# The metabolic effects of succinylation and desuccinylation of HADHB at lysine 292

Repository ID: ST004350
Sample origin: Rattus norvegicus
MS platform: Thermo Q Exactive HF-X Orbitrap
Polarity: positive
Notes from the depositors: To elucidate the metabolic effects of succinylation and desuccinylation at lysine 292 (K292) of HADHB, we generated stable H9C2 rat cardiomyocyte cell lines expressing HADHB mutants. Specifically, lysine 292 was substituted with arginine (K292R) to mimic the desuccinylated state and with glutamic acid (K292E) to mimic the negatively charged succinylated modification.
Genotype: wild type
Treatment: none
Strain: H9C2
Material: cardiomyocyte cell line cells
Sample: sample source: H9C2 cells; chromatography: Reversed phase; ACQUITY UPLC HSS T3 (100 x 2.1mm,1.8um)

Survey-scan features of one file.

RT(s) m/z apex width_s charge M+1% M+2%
57 185.115 8.1e7 13 - - -
57 301.142 3.0e7 14 - - -
57 136.048 2.6e7 4 - - -
57 326.957 2.5e7 2 - - -
57 191.041 1.7e7 5 - - -
57 384.917 1.6e7 3 - - -
57 408.959 1.5e7 2 - - -
57 84.081 1.4e7 5 1 11 -
57 160.034 1.4e7 4 - - -
57 466.920 1.2e7 2 - - -
57 202.970 1.1e7 2 - - -
57 386.916 1.0e7 3 - - -
58 146.165 6.7e8 3 1 8 -
58 129.139 1.8e8 3 1 7 -
58 261.087 1.7e8 3 1 8 3
58 112.113 1.2e8 3 1 8 -
58 203.223 7.2e7 2 1 10 -
58 154.059 4.6e7 3 - - -
58 110.021 4.2e7 3 - - -
58 148.004 3.4e7 5 - - -
58 169.059 3.2e7 5 1 8 -
58 283.070 3.0e7 4 1 10 -
58 205.438 3.0e7 3 - - -
58 168.147 2.6e7 4 1 10 -
58 203.052 2.3e7 5 - - -
58 215.223 2.2e7 3 - - -
58 197.000 2.0e7 3 - - -
58 343.144 1.9e7 3 2 44 -
58 406.132 1.9e7 4 1 16 -
58 169.986 1.8e7 8 - - -
58 200.765 1.7e7 3 - - -
58 102.116 1.6e7 2 - - -
58 98.513 1.6e7 3 - - -
58 164.029 1.4e7 5 - - -
58 154.991 1.3e7 3 - - -
58 111.021 1.2e7 3 - - -
58 89.108 1.2e7 9 - - -
58 89.507 1.1e7 3 - - -
59 132.077 3.6e8 4 1 5 3
59 148.061 6.5e7 3 - - -
59 239.105 5.4e7 3 1 10 -
59 265.112 4.8e7 3 1 12 -
59 114.066 4.5e7 92 1 4 -
59 120.066 4.1e7 5 - - -
59 147.076 3.9e7 3 - - -
59 184.073 3.9e7 3 - - -
59 90.055 1.9e7 7 - - -
59 122.071 1.5e7 3 - - -
59 229.099 1.4e7 2 - - -
60 116.071 2.1e8 5 1 6 -
60 130.050 5.7e7 103 - - -
60 83.061 3.5e7 7 - - -
60 84.045 1.6e7 17 - - -
60 98.984 1.4e8 11 - - -
60 140.011 1.7e7 5 - - -
60 258.865 9.9e6 9 - - -
64 204.123 1.9e7 4 - - -
66 118.087 1.3e8 10 1 5 -
66 162.076 4.7e7 5 1 6 -
66 163.039 2.2e7 12 - - -
66 88.076 2.2e7 13 1 5 -
66 89.071 1.4e7 311 - - -
66 89.024 1.2e7 7 - - -
67 103.039 5.1e7 7 1 5 2
67 262.906 2.2e7 4 - - -
67 120.966 1.3e7 6 - - -
67 382.866 1.1e7 2 - - -
68 146.165 1.6e8 5 1 8 -
68 129.139 3.6e7 4 - - -
68 265.112 3.4e7 2 - - -
68 112.113 2.3e7 5 - - -
68 175.059 1.6e7 5 - - -
68 122.072 1.1e7 2 - - -
68 205.438 1.0e7 4 - - -
69 153.077 6.7e8 4 1 4 5
69 150.059 2.9e8 4 1 5 12
69 330.074 8.0e7 4 1 12 -
69 133.032 5.3e7 4 - - -
69 204.063 3.8e7 4 - - -
69 107.072 3.2e7 3 - - -
69 219.042 1.6e7 4 - - -
69 104.053 1.5e7 3 - - -
69 352.055 1.3e7 4 - - -
69 450.019 1.3e7 11 - - -
69 137.046 1.2e7 17 - - -
69 80.050 1.0e7 11 - - -
69 130.087 9.9e6 7 - - -
69 136.062 1.2e9 4 1 5 -
69 182.081 8.9e8 4 1 10 1
69 308.090 2.6e8 4 1 13 5
69 136.075 1.9e8 3 1 7 -
69 165.055 1.5e8 3 1 9 -
69 348.069 9.4e7 3 1 11 -
69 148.042 8.0e7 4 - - -
69 123.044 7.5e7 4 1 8 6
69 307.082 5.3e7 4 2 30 -
69 664.115 4.4e7 3 1 25 -
69 119.049 3.5e7 3 - - -
69 95.050 3.5e7 4 - - -
69 191.048 3.2e7 3 - - -
69 97.045 3.2e7 4 - - -
69 147.044 3.0e7 3 - - -
69 91.055 3.0e7 4 - - -
69 124.039 2.5e7 4 1 17 -
69 137.059 2.4e7 4 - - -
69 613.159 2.1e7 4 1 30 -
69 428.036 2.0e7 22 1 13 -
69 203.223 1.8e7 8 - - -
69 686.095 1.4e7 3 - - -
69 332.563 1.4e7 4 - - -
69 370.051 1.4e7 4 - - -
69 163.123 1.1e7 7 - - -
70 132.102 3.0e9 7 1 7 -
70 86.097 9.1e8 7 1 6 -
70 153.034 6.9e8 5 1 9 -
70 170.061 5.0e8 5 1 9 -
70 125.040 2.9e8 5 1 8 -
70 124.055 1.4e7 5 - - -
71 133.099 1.2e7 7 - - -
71 194.061 1.1e7 4 - - -
72 139.146 2.1e9 5 1 7 -
72 93.141 5.8e8 5 1 6 -
72 138.140 3.5e7 6 - - -
72 132.111 2.2e7 8 - - -
72 161.128 1.5e7 4 - - -
72 134.106 1.3e7 7 - - -
75 84.081 1.4e7 21 - - -
75 83.061 5.2e7 6 - - -
76 218.138 3.3e7 13 1 11 -
76 239.105 1.2e7 34 - - -
77 307.082 5.4e7 5 2 28 -
77 613.159 1.0e7 4 1 27 14
78 182.081 1.5e8 3 - - -
78 136.076 3.0e7 4 1 9 -
78 165.055 2.4e7 3 1 7 -
78 123.045 1.3e7 4 - - -
80 152.056 1.2e7 10 - - -
80 284.098 1.1e7 9 - - -
80 362.086 1.1e7 8 1 13 -
81 123.055 1.2e8 6 - - -
82 86.060 1.8e7 9 - - -
82 226.123 1.2e7 7 - - -
83 102.055 3.3e7 99 - - -
83 176.038 2.0e7 8 1 6 5
83 140.011 1.5e7 97 - - -
83 221.092 1.0e7 6 1 11 -
85 185.115 4.3e7 83 - - -
85 301.142 1.2e7 62 - - -
86 173.079 1.6e7 8 1 7 -
88 162.058 1.3e7 11 1 7 -
89 205.064 7.9e7 9 1 8 4
90 136.062 1.4e8 7 1 6 -
90 367.149 3.8e7 10 1 20 4
90 290.087 1.0e7 8 1 13 -
91 268.105 8.3e8 7 1 11 1
92 83.061 7.2e7 21 - - -
99 95.050 1.1e7 6 - - -
104 131.049 2.0e7 9 1 11 -
104 91.055 1.5e7 10 - - -
104 155.974 1.2e7 66 - - -
104 166.086 2.2e9 9 1 9 1
104 120.081 9.7e8 9 1 9 -
104 103.054 1.2e8 9 1 9 -
104 210.051 2.7e7 10 1 10 -
104 95.050 2.4e7 7 1 9 -
104 188.068 2.2e7 8 1 9 -
104 107.049 2.1e7 9 1 7 -
104 118.065 1.9e7 9 1 10 -
104 149.060 1.8e7 9 1 7 -
105 84.081 1.4e7 9 - - -
107 102.116 5.1e7 13 - - -
107 279.159 1.8e7 306 - - -
107 149.023 2.9e7 141 - - -
107 147.113 1.4e7 137 - - -
113 197.000 3.8e7 103 - - -
114 267.109 2.0e7 6 - - -
117 100.076 1.9e7 12 1 6 -
117 104.993 1.4e7 64 - - -
118 85.089 2.0e7 23 - - -
120 195.123 1.0e7 8 1 8 -
121 220.118 3.1e8 8 1 10 1
121 242.100 1.1e8 8 1 10 2
121 217.104 4.1e7 7 1 9 -
122 202.108 1.3e7 8 1 9 -
128 93.602 2.3e7 64 - - -
131 168.064 1.3e7 8 - - -
131 146.081 1.1e7 10 - - -
133 122.090 1.9e7 5 - - -
133 86.060 1.5e7 10 - - -
134 210.129 8.3e8 6 1 13 1
134 192.095 4.9e8 5 - - -
134 193.101 2.5e8 5 1 11 1
134 191.089 1.2e8 5 - - -
134 209.122 7.1e7 7 - - -
134 150.085 3.7e7 5 - - -
134 232.110 3.0e7 6 1 14 -
134 148.106 2.2e7 5 - - -
134 151.091 1.5e7 5 1 9 -
134 84.081 1.4e7 25 1 9 -
134 164.123 1.3e7 5 1 12 -
134 163.117 1.2e7 6 - - -
134 136.106 1.0e7 5 - - -
134 137.113 1.0e7 5 - - -
134 149.079 9.9e6 5 - - -
134 205.097 6.8e8 6 1 12 1
134 188.071 6.1e8 6 1 12 1
134 146.060 4.7e7 5 1 10 -
134 118.065 3.0e7 10 1 9 -
134 144.081 2.8e7 5 - - -
134 203.223 2.6e7 50 1 11 -
134 227.078 2.4e7 5 1 14 -
134 159.092 2.1e7 5 1 13 -
134 132.081 1.4e7 6 - - -
134 170.060 1.4e7 5 1 15 -
134 157.083 1.2e7 8 - - -
136 102.116 6.0e7 52 - - -
136 85.089 2.2e7 26 - - -
137 484.744 9.9e6 4 2 55 -
139 146.117 2.5e7 7 1 10 -
140 154.042 2.5e8 5 1 8 34
140 200.047 9.2e8 5 1 10 32
140 261.130 6.1e7 5 1 11 -
140 176.074 3.5e7 5 1 6 4
140 239.149 3.1e7 6 1 10 -
140 273.169 2.1e7 4 2 28 -
140 256.176 1.2e7 6 1 13 -
140 119.073 1.1e7 5 - - -
142 494.714 1.0e7 5 2 51 -
144 219.080 3.0e7 6 1 10 4
145 84.081 1.1e7 14 - - -
145 901.393 1.1e7 6 1 43 15
150 365.209 1.1e7 5 2 39 -
152 83.061 9.8e7 55 - - -
155 305.156 5.2e7 6 1 12 2
155 300.202 3.6e7 5 1 13 3
155 283.175 2.8e7 5 1 12 -
157 180.102 1.5e7 5 1 10 -
157 85.089 1.5e7 3 - - -
157 154.991 1.4e7 168 - - -
158 298.096 4.5e8 5 1 13 4
158 136.062 6.1e7 6 1 5 -
158 573.278 1.7e7 5 2 60 -
159 290.151 1.4e7 6 2 28 -
159 85.089 1.3e7 16 - - -
160 114.092 7.8e7 6 1 6 -
163 773.336 1.3e7 6 1 36 11
165 130.159 5.2e7 7 1 7 -
165 667.091 1.7e7 4 - - -
165 666.841 1.1e7 4 2 104 -
166 129.102 1.2e7 7 - - -
167 828.262 1.4e7 9 - - -
168 621.323 1.4e8 9 - - -
168 621.448 1.3e8 9 - - -
168 621.191 9.9e7 10 2 61 -
168 621.572 9.5e7 10 - - -
168 709.936 8.5e7 9 1 3 -
168 710.078 8.5e7 9 - - -
168 709.794 6.3e7 9 - - -
168 710.220 6.2e7 9 - - -
168 344.228 6.1e7 6 1 16 3
168 621.066 4.1e7 9 1 17 -
168 349.183 3.8e7 6 1 16 3
168 710.362 3.5e7 8 - - -
168 327.201 2.7e7 6 1 17 -
168 621.946 1.9e7 9 - - -
168 710.504 1.8e7 10 - - -
169 552.508 1.8e7 7 - - -
169 552.397 1.8e7 8 - - -
169 621.821 3.4e7 9 - - -
169 709.652 2.1e7 10 1 49 -
169 828.084 1.5e7 10 - - -
169 827.918 1.2e7 9 2 98 -
170 552.286 1.3e7 9 3 129 -
171 198.097 4.1e8 6 1 5 -
171 195.088 2.2e8 6 1 8 6
176 110.020 3.9e7 247 - - -
179 388.253 7.5e7 5 1 19 4
179 393.211 2.7e7 5 1 21 3
179 371.227 2.0e7 5 1 18 -
180 617.946 1.2e7 11 - - -
180 618.201 1.1e7 10 - - -
180 618.077 1.1e7 12 - - -
181 617.822 9.9e6 11 2 61 -
184 638.798 1.1e7 5 2 59 -
189 432.279 5.8e7 5 1 23 4
189 437.236 1.9e7 5 1 21 -
189 415.253 1.4e7 5 1 20 5
197 476.308 3.9e7 6 1 23 4
197 233.095 3.7e7 7 1 11 5
197 481.262 1.1e7 6 1 22 -
200 528.799 1.3e7 5 2 57 -
200 111.117 1.1e7 6 1 8 -
205 520.331 1.9e7 5 1 25 6
206 276.127 4.6e7 5 1 14 3
213 353.117 1.4e8 10 1 18 4
213 472.608 1.2e7 6 3 79 -
217 272.132 1.1e7 11 1 16 -
220 122.060 4.3e7 5 1 7 1
227 204.105 1.6e7 5 1 8 6
232 290.143 9.9e6 5 1 12 -
237 309.126 5.3e7 7 1 17 4
239 165.102 2.0e7 5 1 11 16
241 355.063 2.3e7 11 1 21 -
246 281.006 4.1e8 7 1 13 9
246 218.211 1.1e7 7 1 15 -
246 302.987 1.0e7 6 1 16 -
247 83.061 1.4e8 105 - - -
247 243.088 6.3e7 5 1 12 -
248 190.071 1.9e7 5 - - -
249 333.149 1.6e7 5 1 17 -
254 163.133 4.9e7 16 1 9 -
256 290.143 2.2e7 5 1 12 -
256 238.090 1.5e7 5 - - -
257 304.157 1.3e7 5 1 17 -
264 83.061 1.3e8 7 - - -
267 331.206 4.0e7 5 1 20 -
267 198.005 1.5e7 5 - - -
274 152.016 2.8e8 5 1 7 5
274 193.043 2.1e7 5 1 9 5
279 318.174 1.4e7 5 1 14 -
282 335.106 6.3e7 7 1 19 5
282 160.043 6.1e7 7 1 6 5
282 304.157 5.2e7 5 1 16 4
282 176.070 3.8e7 7 1 12 -
286 197.081 4.6e7 4 1 10 -
289 472.156 3.5e7 4 1 25 12
291 367.132 2.6e7 5 1 20 5
296 216.196 1.1e7 4 1 12 -
298 246.243 1.4e7 8 1 14 -
299 332.189 1.1e7 5 1 20 -
303 241.104 1.2e7 13 1 9 -
305 167.993 1.3e7 4 - - -
306 101.060 1.0e7 16 - - -
309 144.138 1.5e7 5 1 9 -
309 221.154 1.3e7 5 1 16 -
311 226.181 1.0e8 4 1 14 -
311 244.190 1.0e8 4 1 14 1
311 266.174 2.1e7 4 1 16 -
311 198.186 1.6e7 4 1 12 -
315 179.063 1.5e7 4 1 11 -
316 102.034 3.2e7 209 - - -
316 195.138 1.0e7 12 1 15 -
317 163.039 2.4e7 8 1 9 -
319 340.195 1.3e7 10 1 21 -
320 528.237 7.1e7 4 1 28 9
323 246.152 4.6e7 7 1 13 4
325 558.230 2.1e7 4 1 36 16
326 251.128 1.2e7 4 1 18 -
329 377.297 2.7e7 4 1 34 8
330 168.138 1.2e7 4 - - -
331 361.177 1.0e7 6 1 20 -
336 152.107 1.1e7 4 - - -
337 111.021 6.9e7 77 - - -
337 228.149 4.2e7 5 1 13 -
337 87.045 2.0e7 8 1 6 -
337 205.143 1.6e7 7 1 10 -
337 227.126 1.4e7 6 1 18 22
337 199.001 1.0e7 70 - - -
338 274.274 8.4e8 10 1 17 2
338 131.534 1.8e7 60 - - -
341 318.301 5.3e8 12 1 21 2
342 362.326 1.6e8 11 1 21 3
343 406.351 4.1e7 11 1 27 5
343 230.248 3.3e7 13 1 16 -
344 166.123 2.2e7 4 1 11 -
344 192.138 1.5e7 5 1 12 -
344 112.018 3.0e7 74 - - -
344 223.116 1.9e7 4 1 13 5
345 290.270 1.4e7 14 1 23 -
345 450.378 1.1e7 11 1 29 -
347 228.195 1.5e8 6 1 14 1
347 250.178 1.3e7 6 1 18 -
347 181.122 1.4e7 5 1 14 -
350 260.168 1.5e7 10 1 14 -
351 342.190 1.0e7 4 - - -
353 158.154 5.6e7 5 1 11 -
353 223.064 3.9e8 5 - - -
354 224.063 6.6e7 5 - - -
354 264.090 3.8e7 5 - - -
354 225.060 3.7e7 5 1 12 -
354 248.059 2.1e7 5 1 18 7
354 225.042 1.6e7 5 1 17 12
354 250.038 1.1e7 5 1 12 9
356 285.090 2.0e7 5 1 18 28
356 273.091 1.3e7 4 1 27 -
356 225.196 1.3e8 4 1 13 -
356 704.577 1.4e7 23 - - -
356 255.160 1.0e7 4 - - -
357 292.234 7.2e8 3 1 21 3
357 288.289 1.5e8 12 1 19 2
357 291.228 5.5e7 4 - - -
357 333.261 2.3e7 3 1 26 -
359 91.735 1.2e7 3 - - -
359 847.607 1.0e7 3 1 62 -
359 359.288 6.8e8 5 1 34 6
359 377.297 5.9e8 6 1 37 7
359 825.634 4.1e8 4 1 72 30
359 430.346 2.4e8 6 1 38 8
359 358.281 1.9e8 6 - - -
359 842.663 9.5e7 5 1 78 30
